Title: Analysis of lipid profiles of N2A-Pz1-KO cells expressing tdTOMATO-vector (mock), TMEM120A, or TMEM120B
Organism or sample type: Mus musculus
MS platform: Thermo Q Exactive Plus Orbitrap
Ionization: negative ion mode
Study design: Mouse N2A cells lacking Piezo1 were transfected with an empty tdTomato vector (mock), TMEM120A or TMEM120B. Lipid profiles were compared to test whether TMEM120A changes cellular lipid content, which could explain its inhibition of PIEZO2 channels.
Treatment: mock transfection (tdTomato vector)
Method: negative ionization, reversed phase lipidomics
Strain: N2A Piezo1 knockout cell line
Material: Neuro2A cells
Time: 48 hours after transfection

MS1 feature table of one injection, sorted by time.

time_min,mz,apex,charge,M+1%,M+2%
9.72,748.3057,4.3e4,-,-,-
9.73,1006.6887,8.7e4,-,-,-
9.73,278.1760,6.6e4,-,-,-
9.73,567.3401,4.2e4,-,-,-
9.73,1143.5855,4.1e4,1,68,-
9.74,227.2016,2.2e5,-,-,-
9.74,576.2707,8.5e4,-,-,-
9.74,566.3077,5.6e4,-,-,-
9.74,964.6433,4.6e4,-,-,-
9.75,618.2888,9.4e4,-,-,-
9.75,1061.5818,9.4e4,-,-,-
9.75,211.0975,6.6e4,-,-,-
9.75,704.3168,5.1e4,-,-,-
9.75,1164.6528,5.0e4,-,-,-
9.75,602.3456,4.3e4,-,-,-
9.75,538.3511,4.3e4,-,-,-
9.76,227.1288,3.1e5,1,16,-
9.76,724.3037,2.1e5,-,-,-
9.76,643.3032,1.8e5,-,-,-
9.76,1007.6134,1.0e5,1,60,-
9.76,484.3310,5.7e4,-,-,-
9.76,651.3509,5.1e4,-,-,-
9.76,641.5217,4.9e4,-,-,-
9.76,319.2103,4.7e4,-,-,-
9.77,506.2883,2.2e5,1,33,-
9.77,563.2713,1.7e5,-,-,-
9.77,536.2517,9.2e4,-,-,-
9.77,1049.6593,5.1e4,-,-,-
9.77,487.3438,4.9e4,-,-,-
9.77,497.1666,4.7e4,-,-,-
9.77,608.3554,4.5e4,-,-,-
9.77,478.6275,9.5e4,1,34,-
9.77,202.0383,5.3e4,-,-,-
9.78,433.2420,1.4e5,1,18,-
9.78,438.2707,9.2e4,-,-,-
9.78,1062.5850,6.5e4,-,-,-
9.79,618.2553,6.3e4,-,-,-
9.79,477.9565,4.9e4,-,-,-
9.80,630.3776,1.7e5,1,37,-
9.80,709.4498,5.8e4,-,-,-
9.80,232.0487,5.5e4,-,-,-
9.80,538.2488,4.5e4,-,-,-
9.81,806.3077,8.3e4,-,-,-
9.81,752.4739,5.5e4,-,-,-
9.81,389.2349,5.0e4,-,-,-
9.81,710.2883,4.5e4,-,-,-
9.81,602.2734,4.1e4,-,-,-
9.82,437.2672,3.1e5,-,-,-
9.82,1041.6522,6.1e4,-,-,-
9.82,321.2432,4.6e4,-,-,-
9.83,622.3701,3.3e5,-,-,-
9.83,959.6508,2.3e5,1,51,20
9.83,622.3125,9.8e4,-,-,-
9.83,725.3071,9.3e4,-,-,-
9.83,233.0452,8.1e4,-,-,-
9.83,437.2580,5.4e4,-,-,-
9.83,432.2458,5.4e4,-,-,-
9.83,210.9866,5.1e4,-,-,-
9.83,602.3820,4.8e4,1,56,-
9.83,516.3219,4.6e4,-,-,-
9.83,248.0800,4.4e4,-,-,-
9.83,271.2278,2.9e5,-,-,-
9.83,568.3617,2.1e5,1,33,-
9.83,510.3197,1.4e5,1,36,-
9.83,236.0415,5.1e4,-,-,-
9.84,708.4465,1.2e5,-,-,-
9.84,466.3297,9.0e4,-,-,-
9.84,608.3832,4.6e4,-,-,-
9.84,678.4001,4.5e4,-,-,-
9.85,623.3736,1.0e5,1,23,-
9.86,526.3509,1.1e5,1,38,-
9.86,516.3219,4.3e4,-,-,-
9.87,704.3740,1.3e5,-,-,-
9.87,463.2829,9.3e4,-,-,-
9.87,647.5576,7.8e4,1,49,-
9.87,218.0334,4.1e4,-,-,-
9.88,576.3303,7.7e4,-,-,-
9.88,517.3126,6.1e4,-,-,-
9.88,466.3196,6.0e4,-,-,-
9.88,273.1859,5.3e4,-,-,-
9.88,272.2311,5.1e4,-,-,-
9.89,712.4412,1.1e5,-,-,-
9.89,382.2961,6.7e4,-,-,-
9.89,279.1964,4.1e4,-,-,-
9.90,233.0451,5.1e4,-,-,-
9.91,436.2832,2.4e5,1,20,-
9.91,607.3805,1.5e5,-,-,-
9.91,234.0260,1.3e5,-,-,-
9.91,421.3170,1.2e5,-,-,-
9.91,777.4213,7.9e4,1,41,-
9.91,239.0596,7.4e4,-,-,-
9.91,692.3169,6.5e4,1,48,-
9.91,432.3694,5.8e4,-,-,-
9.92,705.3775,4.1e4,-,-,-
9.93,239.2015,2.1e5,-,-,-
9.93,983.6138,7.7e4,1,52,-
9.94,387.2750,2.2e5,-,-,-
9.95,610.3127,1.9e5,1,36,-
9.95,309.2434,9.2e4,-,-,-
9.95,766.4899,4.6e4,-,-,-
9.95,233.0452,4.5e4,-,-,-
9.95,688.3824,4.3e4,1,44,-
9.95,218.0334,4.3e4,-,-,-
9.96,512.3353,1.2e5,1,44,-
9.96,466.2938,6.9e4,-,-,-
9.96,520.3017,1.0e5,1,38,-
9.96,734.4621,6.6e4,-,-,-
9.97,696.4091,8.6e4,-,-,-
9.99,212.1373,9.1e4,-,-,-
9.99,388.2783,6.0e4,-,-,-
10.00,349.2416,9.0e4,1,31,-
10.01,594.3773,1.8e5,1,33,-
10.03,516.3091,2.3e5,-,-,-
10.03,648.3858,1.3e5,1,35,-
10.05,299.0060,7.1e4,-,-,-
10.08,730.3897,5.0e4,-,-,-
10.09,640.4195,1.7e5,-,-,-
10.10,668.3154,1.6e5,-,-,-
10.10,771.4325,1.3e5,-,-,-
10.10,381.0091,4.2e4,-,-,-
10.11,375.2751,5.2e4,1,25,-
10.12,750.3215,8.3e4,1,37,-
10.13,463.3276,7.6e4,-,-,-
10.14,772.4359,5.6e4,-,-,-
10.14,462.2994,5.2e4,1,34,-
10.15,464.3146,3.2e5,1,31,6
10.15,641.4230,6.5e4,-,-,-
10.15,358.2962,1.6e5,1,27,-
10.15,669.3188,6.0e4,-,-,-
10.15,655.4213,4.4e4,-,-,-
10.16,492.3094,3.1e5,1,27,-
10.16,825.4789,5.7e4,1,50,-
10.16,361.2191,4.3e4,-,-,-
10.17,671.2671,1.5e5,1,36,28
10.17,461.2908,9.0e4,-,-,-
10.17,423.2880,8.8e4,-,-,-
10.17,757.3302,6.6e4,1,43,-
10.18,698.2877,2.6e5,1,40,8
10.18,389.2696,1.0e5,-,-,-
10.18,594.3411,7.5e4,-,-,-
10.18,381.2047,5.1e4,1,34,-
10.20,341.2696,7.8e4,-,-,-
10.20,738.4564,5.5e4,-,-,-
10.20,681.2978,5.0e4,-,-,-
10.20,388.0294,4.6e4,-,-,-
10.21,437.2908,2.9e5,-,-,-
10.21,627.3516,5.9e4,1,27,-
10.23,799.4634,4.3e4,-,-,-
10.25,413.2908,1.3e5,1,28,-
10.25,323.2202,8.4e4,-,-,-
10.26,240.2050,1.6e5,-,-,-
10.26,347.2416,1.5e5,1,17,-
10.26,252.2050,9.8e4,-,-,-
10.26,303.2348,6.4e4,-,-,-
10.26,438.2937,5.7e4,-,-,-
10.26,381.3373,5.5e4,-,-,-
10.26,447.3327,5.1e4,-,-,-
10.26,485.3958,4.4e4,-,-,-
10.27,345.2260,8.9e4,1,26,-
10.27,596.3564,6.4e4,-,-,-
10.27,632.3934,5.0e4,-,-,-
10.28,554.3254,2.3e5,1,36,8
10.28,568.3621,1.7e5,1,31,-
10.28,552.3302,9.3e4,1,45,-
10.28,344.2296,5.5e4,-,-,-
10.28,265.0482,5.5e4,-,-,-
10.28,746.3844,2.3e5,-,-,-
10.28,433.3170,1.1e5,1,26,-
10.28,346.2452,7.3e4,-,-,-
10.28,508.3405,6.5e4,-,-,-
10.28,233.0453,6.1e4,-,-,-
10.28,366.2729,4.9e4,-,-,-
10.29,910.3925,5.3e4,1,38,-
10.30,558.3333,7.5e4,1,24,33
10.30,644.3931,7.4e4,1,44,-
10.30,321.2046,4.8e4,-,-,-
10.31,828.3884,1.1e5,1,40,-
10.31,585.3519,6.1e4,1,23,-
10.31,1105.7449,5.1e4,1,58,-
10.32,365.2696,1.4e5,-,-,-
10.32,610.3728,8.3e4,-,-,-
10.32,747.3877,8.2e4,1,25,-
10.32,554.3827,6.8e4,-,-,-
10.32,650.3651,5.6e4,-,-,-
10.34,275.2015,1.7e5,-,-,-
10.35,305.0486,1.2e5,-,-,-
10.37,495.3089,5.1e4,-,-,-
10.38,564.3441,5.7e4,1,38,-
10.39,692.4521,6.5e4,1,47,-
10.39,579.3497,5.4e4,-,-,-
10.40,206.0070,1.0e5,-,-,-
10.40,604.3616,4.8e4,-,-,-
10.41,644.3155,1.1e5,1,30,16
10.41,384.3118,1.1e5,-,-,-
10.41,740.4726,1.0e5,1,44,-
10.41,299.2590,1.7e5,1,21,-
10.41,342.2470,6.7e4,-,-,-
10.42,724.4414,8.2e4,1,45,-
10.42,1029.6918,6.7e4,-,-,-
10.42,208.9909,6.5e4,-,-,-
10.42,726.3196,4.8e4,-,-,-
10.42,387.0038,4.1e4,-,-,-
10.43,562.3126,3.0e5,1,34,-
10.43,518.3248,8.8e4,1,40,-
10.43,772.4018,6.7e4,-,-,-
10.44,233.0297,9.4e4,-,-,-
10.44,612.3283,8.2e4,1,33,-
10.45,690.3976,1.8e5,-,-,-
10.45,234.0261,1.7e5,-,-,-
10.45,578.3463,1.3e5,-,-,-
10.45,296.0083,5.3e4,-,-,-
10.46,220.0268,2.5e5,-,-,-
10.46,238.0374,1.0e5,-,-,-
10.46,473.2107,9.8e4,1,39,-
10.46,233.0450,4.2e4,-,-,-
10.47,333.2260,3.1e5,1,18,-
10.47,313.2383,1.6e5,1,30,-
10.47,391.2076,1.3e5,1,29,-
10.47,463.3276,7.4e4,-,-,-
10.47,288.2227,6.5e4,1,22,82
10.47,289.2191,2.3e5,1,23,21
10.47,532.3310,5.9e4,-,-,-
10.48,433.3322,1.1e5,-,-,-
10.48,323.1894,1.0e5,-,-,-
10.48,691.4009,7.0e4,-,-,-
10.48,287.2227,6.0e4,1,25,23
10.49,332.2296,1.6e5,-,-,-
10.49,463.3063,8.4e4,-,-,-
10.50,307.0412,9.2e4,-,-,-
10.50,618.3777,6.6e4,-,-,-
10.50,555.2139,6.1e4,-,-,-
10.50,854.4058,4.1e4,-,-,-
10.51,298.2468,5.3e4,-,-,-
10.52,306.0449,1.5e5,-,-,-
10.53,523.3847,1.6e5,1,30,-
10.53,407.2417,1.0e5,-,-,-
10.55,383.2417,3.2e5,1,21,-
10.55,382.2453,1.6e5,1,21,42
10.55,671.3343,8.6e4,-,-,-
10.55,365.2463,7.1e4,-,-,-
10.55,650.3437,5.4e4,-,-,-
10.56,752.3370,1.4e5,-,-,-
10.56,339.2346,1.1e5,-,-,-
10.56,373.2051,7.1e4,-,-,-
10.57,302.2205,2.9e5,-,-,-
10.57,441.2233,1.2e5,-,-,-
10.57,493.3532,4.4e4,-,-,-
10.58,359.2202,3.2e5,1,21,-
10.58,435.2578,7.0e4,1,24,-
10.58,218.0335,4.7e4,-,-,-
10.58,361.2572,4.6e4,-,-,-
10.59,780.5054,1.9e5,1,46,-
10.59,768.5058,1.0e5,-,-,-
10.59,239.0338,9.1e4,-,-,-
10.59,383.2203,6.3e4,1,28,-
10.59,523.2261,6.0e4,-,-,-
10.59,391.2973,5.4e4,-,-,-
10.59,1013.6607,5.2e4,-,-,-
10.59,406.2453,5.2e4,-,-,-
10.59,471.2621,4.4e4,-,-,-
10.59,313.0784,4.3e4,-,-,-
10.60,237.0410,5.7e4,-,-,-
10.61,670.3309,2.4e5,-,-,-
10.62,265.2172,9.0e4,-,-,-
10.63,373.3071,1.0e5,-,-,-
10.63,564.2837,4.8e4,-,-,-
10.63,591.3026,4.4e4,-,-,-
10.64,556.3409,1.7e5,1,28,-
10.65,834.3389,5.8e4,-,-,-
10.65,753.3405,4.4e4,-,-,-
10.66,736.4776,6.7e4,-,-,-
10.66,311.2050,2.2e5,1,22,-
10.71,554.3828,5.6e4,-,-,-
10.71,635.4125,4.1e4,-,-,-
10.73,233.0297,8.8e4,-,-,-
10.73,650.4014,2.1e5,1,30,-
10.73,642.4351,2.1e5,-,-,-
10.73,439.3065,1.4e5,-,-,-
10.75,732.4054,9.8e4,-,-,-
10.75,596.3930,8.9e4,-,-,-
10.75,624.3882,7.3e4,-,-,-
10.76,634.4090,1.1e5,-,-,-
10.76,391.2620,6.1e4,1,38,-
10.76,218.0336,4.4e4,-,-,-
10.76,393.2122,4.2e4,-,-,-
10.77,369.2453,1.2e5,-,-,-
10.77,643.4383,7.7e4,-,-,-
10.77,304.0523,5.7e4,-,-,-
10.77,253.3450,4.1e4,-,-,-
10.78,417.2234,2.7e5,1,21,-
10.78,367.2489,5.8e4,-,-,-
10.78,678.4367,5.0e4,1,48,-
10.78,473.2825,4.2e4,-,-,-
10.79,464.3146,2.0e5,1,32,-
10.79,349.2050,1.7e5,1,17,-
10.79,299.2591,1.5e5,-,-,-
10.79,499.2263,1.5e5,1,24,-
10.79,433.3323,9.1e4,-,-,-
10.79,752.4745,7.4e4,1,42,-
10.79,311.1756,4.2e4,-,-,-
10.80,389.2308,1.2e5,-,-,-
10.80,413.2523,9.4e4,-,-,-
10.80,435.3327,8.4e4,-,-,-
10.80,314.2382,8.2e4,1,24,88
10.80,317.2304,7.2e4,1,23,-
10.80,357.2490,4.8e4,-,-,-
10.81,425.3039,1.4e5,-,-,-
10.81,412.2560,5.3e4,-,-,-
10.82,581.2294,7.5e4,-,-,-
10.82,338.1948,5.4e4,-,-,-
10.82,397.2359,5.0e4,1,42,-
10.82,547.3070,4.7e4,-,-,-
10.83,255.2215,5.3e4,-,-,-
10.83,511.3638,5.1e4,-,-,-
10.83,643.5520,4.6e4,1,50,-
10.83,471.2339,4.2e4,-,-,-
10.84,359.2483,6.0e4,-,-,-
10.84,417.3127,4.7e4,-,-,-
10.85,614.3442,1.3e5,1,37,-
10.85,389.3271,8.1e4,1,30,-
10.85,264.0336,7.5e4,-,-,-
10.85,265.0300,6.0e4,-,-,-
10.85,531.0445,4.1e4,-,-,-
10.86,696.3482,4.6e4,1,49,-
10.86,630.3366,4.2e4,-,-,-
10.86,740.5090,1.1e5,-,-,-
10.87,548.3329,1.1e5,1,29,-
10.87,467.3005,5.1e4,-,-,-
10.89,741.5123,4.8e4,-,-,-
10.90,449.0417,8.0e4,-,-,-
10.90,551.0317,6.9e4,-,-,-
10.90,280.9785,4.4e4,-,-,-
10.92,373.0104,1.1e5,1,11,-
10.92,455.0134,6.9e4,3,74,-
10.92,362.9815,4.8e4,-,-,-
10.92,306.0263,6.3e4,-,-,-
10.94,469.0291,1.7e5,-,-,-
10.95,346.2452,6.1e4,-,-,-
10.97,347.2415,1.2e5,-,-,-
10.97,405.2233,8.6e4,-,-,-
10.98,323.2202,2.1e5,1,20,-
10.98,783.5244,1.4e5,1,35,-
10.98,491.2388,8.0e4,-,-,-
10.98,487.2263,4.4e4,-,-,-
10.98,499.3637,4.4e4,1,38,-
10.99,432.2608,2.3e5,1,27,48
10.99,339.2327,6.2e4,-,-,-
10.99,423.2207,5.2e4,-,-,-
10.99,297.0047,4.7e4,-,-,-
10.99,233.0452,4.5e4,-,-,-
11.00,391.2459,4.1e4,-,-,-
11.01,443.2275,8.8e4,-,-,-
11.01,426.3077,4.7e4,-,-,-
11.01,205.0503,4.1e4,-,-,-
11.02,409.2358,2.8e5,1,30,-
11.02,365.2502,1.7e5,1,33,67
11.02,561.4796,1.2e5,-,-,-
11.02,903.9670,5.9e4,-,-,-
11.02,652.4192,5.4e4,-,-,-
11.02,364.2538,4.4e4,-,-,-
11.03,580.3617,2.1e5,-,-,-
11.03,607.2446,1.8e5,-,-,-
11.03,584.4762,1.4e5,-,-,-
11.03,349.1703,1.2e5,1,24,90
11.03,363.2093,9.5e4,-,-,-
11.03,413.2493,8.2e4,-,-,-
11.03,446.3306,5.3e4,-,-,-
11.03,533.4568,4.5e4,-,-,-
11.04,745.4615,1.9e5,-,-,-
11.04,329.2396,1.7e5,-,-,-
11.04,607.4726,1.5e5,1,41,-
11.04,473.3057,1.5e5,1,33,-
11.04,344.2492,1.1e5,-,-,-
11.04,403.2640,9.6e4,-,-,-
11.04,423.3840,9.4e4,-,-,-
11.04,454.2642,9.1e4,-,-,-
11.04,377.2097,8.7e4,-,-,-
11.04,337.2051,6.0e4,-,-,-
11.04,468.2421,5.7e4,-,-,-
11.04,420.2309,4.8e4,-,-,-
11.04,669.5673,4.7e4,-,-,-
11.04,501.1973,4.6e4,-,-,-
11.04,398.2764,4.4e4,-,-,-
11.04,293.1793,4.1e4,-,-,-
11.05,664.4611,1.4e5,-,-,-
11.05,526.2450,1.2e5,-,-,-
11.05,687.4593,1.2e5,-,-,-
11.05,521.4569,1.0e5,-,-,-
11.05,549.2415,9.9e4,-,-,-
11.05,399.2728,9.6e4,-,-,-
11.05,388.2103,7.6e4,-,-,-
11.05,365.2136,6.1e4,-,-,-
11.05,316.2127,5.5e4,-,-,-
11.05,227.1651,5.4e4,-,-,-
11.05,452.3041,4.3e4,-,-,-
11.05,263.0372,4.3e4,-,-,-
11.05,583.4727,3.1e5,-,-,-
11.05,605.4545,2.3e5,1,40,-
11.05,389.2362,1.5e5,-,-,-
11.05,505.2543,1.5e5,1,35,-
